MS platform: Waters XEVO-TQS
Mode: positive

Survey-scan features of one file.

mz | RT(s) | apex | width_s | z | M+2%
151.681 | 306 | 2.4e7 | 19 | - | -
151.873 | 307 | 2.8e7 | 17 | - | -
152.065 | 308 | 2.9e7 | 18 | - | -
151.937 | 308 | 2.8e7 | 18 | - | -
152.129 | 308 | 2.6e7 | 21 | - | -
152.001 | 309 | 2.8e7 | 21 | - | -
152.257 | 309 | 2.6e7 | 17 | - | -
152.193 | 309 | 2.5e7 | 19 | - | -
152.322 | 309 | 2.1e7 | 19 | - | -
151.809 | 311 | 2.4e7 | 21 | - | -
151.617 | 311 | 2.4e7 | 17 | - | -
151.745 | 311 | 2.3e7 | 21 | - | -
136.055 | 315 | 2.2e7 | 20 | - | -
136.247 | 316 | 2.1e7 | 21 | - | -
347.948 | 317 | 2.1e7 | 18 | - | -
348.140 | 319 | 2.1e7 | 18 | - | -
139.001 | 367 | 2.4e7 | 23 | - | -
138.873 | 367 | 2.1e7 | 22 | - | -
139.129 | 368 | 2.1e7 | 24 | - | -
182.356 | 372 | 7.6e7 | 19 | - | -
182.036 | 372 | 7.3e7 | 20 | - | -
182.420 | 372 | 7.2e7 | 18 | - | -
182.484 | 372 | 6.1e7 | 19 | - | -
181.651 | 372 | 3.2e7 | 17 | - | -
182.228 | 373 | 7.9e7 | 19 | - | -
182.100 | 373 | 7.7e7 | 19 | - | -
182.292 | 373 | 7.7e7 | 18 | - | -
182.164 | 373 | 7.6e7 | 20 | - | -
181.908 | 373 | 6.4e7 | 20 | - | -
181.844 | 373 | 6.3e7 | 19 | - | -
181.780 | 373 | 5.5e7 | 18 | - | -
181.716 | 373 | 4.5e7 | 21 | - | -
182.612 | 373 | 2.8e7 | 17 | - | -
181.972 | 374 | 6.5e7 | 19 | - | -
182.548 | 374 | 3.9e7 | 18 | - | -
125.232 | 401 | 2.2e7 | 37 | - | -
125.040 | 402 | 2.3e7 | 38 | - | -
125.168 | 402 | 2.2e7 | 43 | - | -
125.296 | 402 | 2.2e7 | 36 | - | -
125.104 | 405 | 2.1e7 | 35 | - | -
124.912 | 405 | 2.1e7 | 38 | - | -
124.976 | 406 | 2.2e7 | 38 | - | -
124.848 | 406 | 2.1e7 | 43 | - | -
110.887 | 410 | 3.9e7 | 53 | - | -
111.399 | 417 | 2.7e7 | 48 | - | -
111.335 | 418 | 3.6e7 | 50 | - | -
110.759 | 419 | 3.7e7 | 50 | - | -
98.911 | 420 | 6.4e7 | 14 | - | -
111.207 | 420 | 4.4e7 | 50 | - | -
111.271 | 420 | 4.2e7 | 51 | - | -
98.526 | 420 | 4.0e7 | 12 | - | -
110.823 | 420 | 3.8e7 | 48 | - | -
99.295 | 420 | 3.5e7 | 14 | - | -
110.695 | 420 | 3.1e7 | 46 | - | -
98.462 | 420 | 2.6e7 | 12 | - | -
110.631 | 420 | 2.4e7 | 45 | - | -
99.103 | 421 | 6.9e7 | 12 | - | -
99.167 | 421 | 6.4e7 | 12 | - | -
98.847 | 421 | 6.3e7 | 15 | - | -
98.975 | 421 | 6.3e7 | 14 | - | -
99.039 | 421 | 6.2e7 | 14 | - | -
98.783 | 421 | 5.9e7 | 14 | - | -
98.719 | 421 | 5.2e7 | 15 | - | -
111.015 | 421 | 4.6e7 | 45 | - | -
98.655 | 421 | 4.6e7 | 13 | - | -
98.591 | 421 | 4.5e7 | 13 | - | -
111.079 | 421 | 4.2e7 | 57 | - | -
99.231 | 422 | 4.9e7 | 15 | - | -
111.143 | 422 | 4.6e7 | 48 | - | -
110.951 | 422 | 4.5e7 | 51 | - | -
99.359 | 422 | 2.1e7 | 12 | - | -
59.203 | 441 | 3.6e7 | 110 | - | -
59.075 | 441 | 3.3e7 | 170 | - | -
58.755 | 441 | 3.2e7 | 102 | - | -
58.691 | 441 | 2.8e7 | 198 | - | -
136.183 | 495 | 1.3e8 | 120 | - | -
135.735 | 495 | 1.3e8 | 111 | - | -
135.799 | 495 | 1.3e8 | 120 | - | -
136.119 | 495 | 1.3e8 | 120 | - | -
136.055 | 495 | 1.3e8 | 120 | - | -
135.991 | 495 | 1.3e8 | 139 | - | -
135.927 | 495 | 1.3e8 | 120 | - | -
135.863 | 495 | 1.3e8 | 121 | - | -
136.247 | 496 | 1.3e8 | 119 | - | -
136.311 | 497 | 1.3e8 | 102 | - | -
58.947 | 497 | 3.8e7 | 150 | - | -
59.139 | 497 | 3.5e7 | 202 | - | -
59.267 | 497 | 3.1e7 | 106 | - | -
135.671 | 498 | 1.3e8 | 103 | - | -
58.883 | 498 | 3.6e7 | 108 | - | -
58.819 | 498 | 3.2e7 | 156 | - | -
137.016 | 498 | 3.0e7 | 75 | - | -
58.627 | 498 | 2.4e7 | 122 | - | -
59.011 | 500 | 3.5e7 | 197 | - | -
267.588 | 500 | 2.8e7 | 63 | - | -
59.331 | 500 | 2.5e7 | 166 | - | -
137.144 | 501 | 2.8e7 | 79 | - | -
135.543 | 502 | 1.3e8 | 66 | - | -
136.824 | 502 | 2.7e7 | 71 | - | -
137.336 | 502 | 2.1e7 | 70 | - | -
135.607 | 503 | 1.3e8 | 85 | - | -
136.632 | 503 | 2.1e7 | 79 | - | -
136.439 | 504 | 1.0e8 | 55 | - | -
267.844 | 504 | 5.4e7 | 60 | - | -
136.888 | 504 | 2.9e7 | 68 | - | -
137.080 | 504 | 2.9e7 | 79 | - | -
136.952 | 504 | 2.6e7 | 82 | - | -
267.972 | 505 | 5.4e7 | 65 | - | -
268.356 | 505 | 4.8e7 | 64 | - | -
267.780 | 505 | 4.6e7 | 67 | - | -
267.652 | 505 | 3.5e7 | 64 | - | -
136.696 | 505 | 2.3e7 | 84 | - | -
268.228 | 506 | 5.6e7 | 64 | - | -
268.036 | 506 | 5.5e7 | 69 | - | -
268.292 | 506 | 5.3e7 | 63 | - | -
268.100 | 506 | 5.3e7 | 70 | - | -
267.908 | 506 | 5.0e7 | 64 | - | -
136.375 | 507 | 1.3e8 | 75 | - | -
136.504 | 508 | 5.5e7 | 49 | - | -
268.164 | 508 | 5.3e7 | 68 | - | -
136.568 | 509 | 2.6e7 | 56 | - | -
268.420 | 511 | 4.1e7 | 64 | - | -
268.484 | 511 | 3.0e7 | 65 | - | -
136.760 | 511 | 2.5e7 | 81 | - | -
137.272 | 511 | 2.4e7 | 74 | - | -
135.735 | 512 | 1.3e8 | 111 | - | -
137.208 | 512 | 2.6e7 | 70 | - | -
267.716 | 513 | 4.2e7 | 64 | - | -
136.119 | 516 | 1.3e8 | 120 | - | -
276.745 | 518 | 2.9e7 | 158 | - | -
135.735 | 525 | 1.3e8 | 111 | - | -
136.247 | 525 | 1.3e8 | 119 | - | -
135.927 | 525 | 1.3e8 | 120 | - | -
135.479 | 525 | 4.8e7 | 52 | - | -
277.385 | 529 | 3.3e7 | 158 | - | -
277.449 | 529 | 3.2e7 | 158 | - | -
277.577 | 529 | 2.3e7 | 140 | - | -
136.055 | 530 | 1.3e8 | 120 | - | -
135.863 | 530 | 1.3e8 | 121 | - | -
277.193 | 532 | 3.7e7 | 164 | - | -
277.065 | 537 | 3.5e7 | 158 | - | -
277.321 | 538 | 3.4e7 | 169 | - | -
240.053 | 539 | 2.4e7 | 49 | - | -
239.861 | 539 | 2.1e7 | 38 | - | -
240.309 | 540 | 2.3e7 | 35 | - | -
240.117 | 540 | 2.2e7 | 43 | - | -
239.989 | 540 | 2.2e7 | 34 | - | -
240.181 | 542 | 2.1e7 | 38 | - | -
276.873 | 543 | 3.0e7 | 160 | - | -
240.245 | 543 | 2.5e7 | 46 | - | -
240.437 | 543 | 2.2e7 | 31 | - | -
277.257 | 544 | 3.8e7 | 160 | - | -
277.129 | 545 | 3.5e7 | 170 | - | -
240.373 | 547 | 2.4e7 | 39 | - | -
239.925 | 547 | 2.1e7 | 41 | - | -
213.734 | 548 | 2.1e7 | 192 | - | -
276.937 | 551 | 3.4e7 | 160 | - | -
277.001 | 551 | 3.3e7 | 179 | - | -
276.809 | 553 | 3.0e7 | 155 | - | -
278.794 | 558 | 2.6e7 | 614 | - | -
279.434 | 559 | 2.1e7 | 611 | - | -
293.009 | 561 | 2.8e7 | 167 | - | -
293.265 | 562 | 3.3e7 | 159 | - | -
293.201 | 562 | 2.9e7 | 172 | - | -
293.137 | 562 | 2.8e7 | 172 | - | -
293.329 | 562 | 2.8e7 | 167 | - | -
214.183 | 563 | 4.4e7 | 220 | - | -
213.862 | 563 | 3.4e7 | 217 | - | -
293.073 | 563 | 3.0e7 | 164 | - | -
277.513 | 563 | 2.6e7 | 160 | - | -
213.798 | 572 | 2.9e7 | 212 | - | -
292.881 | 572 | 2.7e7 | 158 | - | -
214.054 | 573 | 4.2e7 | 214 | - | -
293.457 | 573 | 2.7e7 | 146 | - | -
293.393 | 573 | 2.7e7 | 162 | - | -
292.817 | 573 | 2.3e7 | 198 | - | -
326.946 | 579 | 2.1e7 | 179 | - | -
214.439 | 583 | 4.2e7 | 212 | - | -
213.926 | 583 | 3.9e7 | 217 | - | -
395.138 | 583 | 3.8e7 | 40 | - | -
214.567 | 583 | 3.3e7 | 215 | - | -
214.631 | 583 | 2.6e7 | 212 | - | -
214.311 | 584 | 4.5e7 | 214 | - | -
214.375 | 584 | 4.1e7 | 229 | - | -
395.202 | 585 | 3.8e7 | 36 | - | -
314.972 | 585 | 3.5e7 | 37 | - | -
224.813 | 585 | 2.6e7 | 39 | - | -
395.074 | 586 | 4.2e7 | 37 | - | -
314.716 | 586 | 2.3e7 | 43 | - | -
394.882 | 588 | 3.6e7 | 36 | - | -
394.754 | 588 | 3.3e7 | 32 | - | -
652.262 | 588 | 2.3e7 | 12 | - | -
652.326 | 588 | 2.2e7 | 12 | - | -
652.390 | 588 | 2.1e7 | 12 | - | -
652.134 | 588 | 2.1e7 | 12 | - | -
427.152 | 589 | 3.7e7 | 36 | - | -
315.356 | 589 | 3.4e7 | 35 | - | -
224.749 | 589 | 2.4e7 | 41 | - | -
652.198 | 589 | 2.2e7 | 10 | - | -
214.247 | 590 | 4.8e7 | 211 | - | -
395.266 | 590 | 4.0e7 | 37 | - | -
214.503 | 590 | 3.7e7 | 217 | - | -
315.100 | 590 | 3.7e7 | 35 | - | -
315.420 | 590 | 3.6e7 | 32 | - | -
314.908 | 590 | 3.4e7 | 36 | - | -
315.164 | 590 | 3.4e7 | 40 | - | -
314.844 | 590 | 2.9e7 | 41 | - | -
315.485 | 590 | 2.9e7 | 35 | - | -
225.197 | 590 | 2.8e7 | 38 | - | -
314.780 | 590 | 2.7e7 | 37 | - | -
224.941 | 590 | 2.7e7 | 38 | - | -
427.600 | 590 | 2.6e7 | 36 | - | -
225.389 | 590 | 2.5e7 | 35 | - | -
394.690 | 590 | 2.4e7 | 37 | - | -
444.183 | 590 | 2.2e7 | 40 | - | -
315.548 | 590 | 2.1e7 | 42 | - | -
213.990 | 591 | 4.0e7 | 215 | - | -
394.946 | 591 | 3.8e7 | 38 | - | -
395.394 | 591 | 3.6e7 | 36 | - | -
225.325 | 591 | 3.0e7 | 37 | - | -
395.522 | 591 | 2.9e7 | 38 | - | -
225.261 | 591 | 2.9e7 | 37 | - | -
444.375 | 591 | 2.3e7 | 36 | - | -
444.247 | 591 | 2.2e7 | 35 | - | -
395.010 | 592 | 4.0e7 | 40 | - | -
427.344 | 592 | 3.7e7 | 38 | - | -
426.960 | 592 | 3.2e7 | 39 | - | -
427.472 | 592 | 3.2e7 | 37 | - | -
225.133 | 592 | 3.0e7 | 41 | - | -
225.453 | 592 | 2.1e7 | 37 | - | -
395.330 | 593 | 4.1e7 | 34 | - | -
427.408 | 593 | 3.7e7 | 36 | - | -
427.280 | 593 | 3.5e7 | 38 | - | -
315.228 | 593 | 3.5e7 | 37 | - | -
394.818 | 593 | 3.2e7 | 36 | - | -
427.536 | 593 | 3.1e7 | 35 | - | -
224.877 | 593 | 2.9e7 | 40 | - | -
444.119 | 593 | 2.5e7 | 35 | - | -
427.088 | 594 | 3.5e7 | 38 | - | -
427.024 | 594 | 3.3e7 | 37 | - | -
426.896 | 594 | 2.9e7 | 38 | - | -
395.586 | 594 | 2.5e7 | 40 | - | -
427.664 | 594 | 2.3e7 | 36 | - | -
214.119 | 595 | 4.6e7 | 217 | - | -
427.216 | 595 | 3.7e7 | 35 | - | -
225.069 | 595 | 3.1e7 | 37 | - | -
426.832 | 595 | 2.7e7 | 39 | - | -
444.055 | 595 | 2.1e7 | 36 | - | -
444.311 | 595 | 2.1e7 | 43 | - | -
395.458 | 596 | 3.4e7 | 35 | - | -
315.292 | 596 | 3.3e7 | 41 | - | -
444.439 | 596 | 2.4e7 | 41 | - | -
315.036 | 597 | 3.3e7 | 38 | - | -
80.978 | 607 | 2.1e7 | 237 | - | -
292.945 | 610 | 2.7e7 | 171 | - | -
70.859 | 610 | 2.7e7 | 328 | - | -
293.521 | 611 | 2.1e7 | 184 | - | -
279.178 | 623 | 2.9e7 | 616 | - | -
279.114 | 623 | 2.7e7 | 615 | - | -
705.144 | 628 | 2.2e7 | 283 | - | -
705.016 | 629 | 2.1e7 | 295 | - | -
279.370 | 635 | 2.4e7 | 614 | - | -
704.055 | 637 | 3.1e7 | 291 | - | -
704.119 | 660 | 3.4e7 | 299 | - | -
704.760 | 660 | 3.2e7 | 272 | - | -
778.640 | 661 | 3.3e7 | 307 | - | -
630.110 | 662 | 6.8e7 | 392 | - | -
704.504 | 662 | 4.3e7 | 308 | - | -
704.568 | 663 | 4.2e7 | 290 | - | -
630.430 | 664 | 7.9e7 | 384 | - | -
778.448 | 665 | 3.8e7 | 304 | - | -
631.007 | 665 | 3.8e7 | 307 | - | -
778.704 | 665 | 3.2e7 | 283 | - | -
778.960 | 669 | 2.1e7 | 263 | - | -
70.923 | 670 | 2.9e7 | 250 | - | -
704.247 | 672 | 4.8e7 | 290 | - | -
631.135 | 673 | 3.7e7 | 332 | - | -
705.336 | 673 | 2.1e7 | 266 | - | -
631.391 | 674 | 2.9e7 | 320 | - | -
631.583 | 674 | 2.9e7 | 263 | - | -
778.896 | 674 | 2.1e7 | 291 | - | -
778.512 | 679 | 3.6e7 | 291 | - | -
778.576 | 680 | 3.5e7 | 287 | - | -
778.127 | 680 | 2.9e7 | 281 | - | -
630.366 | 682 | 8.0e7 | 411 | - | -
70.795 | 685 | 2.6e7 | 312 | - | -
778.063 | 687 | 2.6e7 | 293 | - | -
630.622 | 688 | 7.3e7 | 402 | - | -
704.312 | 688 | 4.2e7 | 318 | - | -
704.632 | 688 | 3.9e7 | 283 | - | -
778.383 | 688 | 3.6e7 | 308 | - | -
704.696 | 688 | 3.5e7 | 289 | - | -
631.455 | 688 | 2.9e7 | 311 | - | -
630.238 | 689 | 7.5e7 | 396 | - | -
704.888 | 689 | 2.6e7 | 261 | - | -
704.824 | 690 | 2.8e7 | 278 | - | -
778.191 | 691 | 3.1e7 | 301 | - | -
630.046 | 692 | 6.0e7 | 392 | - | -
704.375 | 692 | 4.3e7 | 317 | - | -
704.439 | 692 | 4.2e7 | 297 | - | -
778.832 | 692 | 2.4e7 | 271 | - | -
704.952 | 693 | 2.4e7 | 298 | - | -
705.208 | 694 | 2.2e7 | 249 | - | -
778.256 | 695 | 3.4e7 | 290 | - | -
631.263 | 695 | 3.2e7 | 320 | - | -
703.991 | 695 | 2.7e7 | 304 | - | -
779.088 | 695 | 2.2e7 | 266 | - | -
630.174 | 696 | 7.5e7 | 385 | - | -
778.319 | 697 | 3.5e7 | 285 | - | -
150.208 | 698 | 2.4e7 | 37 | - | -
148.927 | 699 | 1.3e8 | 15 | - | -
148.991 | 699 | 1.3e8 | 15 | - | -
149.184 | 699 | 1.3e8 | 15 | - | -
149.120 | 699 | 1.3e8 | 15 | - | -
148.607 | 699 | 1.3e8 | 15 | - | -
148.479 | 699 | 7.1e7 | 14 | - | -
149.504 | 699 | 2.6e7 | 22 | - | -
149.760 | 699 | 2.3e7 | 25 | - | -
120.941 | 700 | 7.5e7 | 23 | - | -
120.877 | 700 | 6.8e7 | 13 | - | -
120.749 | 700 | 6.7e7 | 24 | - | -
121.070 | 700 | 6.4e7 | 24 | - | -
121.134 | 700 | 6.4e7 | 24 | - | -
121.005 | 700 | 6.1e7 | 24 | - | -
121.262 | 700 | 6.0e7 | 23 | - | -
120.813 | 700 | 6.0e7 | 24 | - | -
121.198 | 700 | 6.0e7 | 24 | - | -
120.685 | 700 | 5.3e7 | 24 | - | -
120.621 | 700 | 4.5e7 | 23 | - | -
121.326 | 700 | 4.3e7 | 25 | - | -
120.557 | 700 | 3.7e7 | 23 | - | -
148.863 | 701 | 1.3e8 | 15 | - | -
149.055 | 701 | 1.3e8 | 15 | - | -
148.735 | 701 | 1.3e8 | 15 | - | -
148.799 | 701 | 1.3e8 | 15 | - | -
148.671 | 701 | 1.3e8 | 15 | - | -
149.248 | 701 | 1.3e8 | 14 | - | -
149.312 | 701 | 1.2e8 | 14 | - | -
148.543 | 701 | 1.1e8 | 14 | - | -
149.376 | 701 | 8.2e7 | 15 | - | -
149.440 | 701 | 5.4e7 | 14 | - | -
121.390 | 701 | 2.9e7 | 25 | - | -
149.952 | 701 | 2.4e7 | 25 | - | -
150.272 | 701 | 2.4e7 | 28 | - | -
150.016 | 701 | 2.3e7 | 39 | - | -
149.824 | 701 | 2.3e7 | 32 | - | -
120.493 | 701 | 2.3e7 | 21 | - | -
149.888 | 701 | 2.2e7 | 35 | - | -
150.080 | 701 | 2.1e7 | 47 | - | -
150.144 | 701 | 2.1e7 | 32 | - | -
704.183 | 702 | 3.8e7 | 312 | - | -
631.647 | 703 | 2.7e7 | 302 | - | -
629.982 | 704 | 5.2e7 | 348 | - | -
629.918 | 704 | 3.5e7 | 334 | - | -
391.360 | 704 | 2.4e7 | 218 | - | -
705.080 | 704 | 2.2e7 | 295 | - | -
630.815 | 705 | 4.5e7 | 341 | - | -
778.768 | 705 | 2.8e7 | 284 | - | -
630.494 | 706 | 7.9e7 | 357 | - | -
630.751 | 707 | 5.5e7 | 406 | - | -
630.943 | 707 | 4.2e7 | 350 | - | -
631.711 | 711 | 2.7e7 | 263 | - | -
630.558 | 712 | 7.2e7 | 414 | - | -
630.878 | 712 | 4.1e7 | 352 | - | -
631.327 | 712 | 3.1e7 | 309 | - | -
391.552 | 712 | 2.1e7 | 251 | - | -
390.912 | 712 | 2.1e7 | 261 | - | -
631.519 | 713 | 3.0e7 | 314 | - | -
391.168 | 713 | 2.4e7 | 222 | - | -
227.246 | 713 | 2.2e7 | 17 | - | -
227.374 | 713 | 2.1e7 | 17 | - | -
227.182 | 714 | 2.3e7 | 18 | - | -
227.054 | 714 | 2.2e7 | 18 | - | -
227.118 | 714 | 2.2e7 | 19 | - | -
226.798 | 714 | 2.1e7 | 19 | - | -
226.990 | 714 | 2.1e7 | 22 | - | -
56.897 | 715 | 2.1e7 | 271 | - | -
630.302 | 716 | 7.7e7 | 413 | - | -
57.025 | 716 | 2.1e7 | 216 | - | -
56.833 | 717 | 2.2e7 | 269 | - | -
631.199 | 719 | 3.2e7 | 359 | - | -
70.667 | 720 | 2.3e7 | 278 | - | -
71.180 | 721 | 2.5e7 | 312 | - | -
71.244 | 722 | 2.4e7 | 288 | - | -
631.071 | 723 | 3.6e7 | 308 | - | -
391.424 | 724 | 2.5e7 | 228 | - | -
391.488 | 726 | 2.4e7 | 233 | - | -
630.686 | 727 | 6.3e7 | 368 | - | -
391.296 | 728 | 2.4e7 | 226 | - | -
391.040 | 730 | 2.3e7 | 251 | - | -
70.731 | 732 | 2.4e7 | 288 | - | -
391.232 | 749 | 2.5e7 | 213 | - | -
391.104 | 749 | 2.3e7 | 251 | - | -
390.976 | 755 | 2.1e7 | 240 | - | -
71.116 | 758 | 2.5e7 | 321 | - | -
663.018 | 767 | 2.1e7 | 17 | - | -
663.594 | 768 | 2.4e7 | 14 | - | -
663.146 | 768 | 2.1e7 | 17 | - | -
663.402 | 769 | 3.0e7 | 14 | - | -
663.338 | 769 | 2.7e7 | 15 | - | -
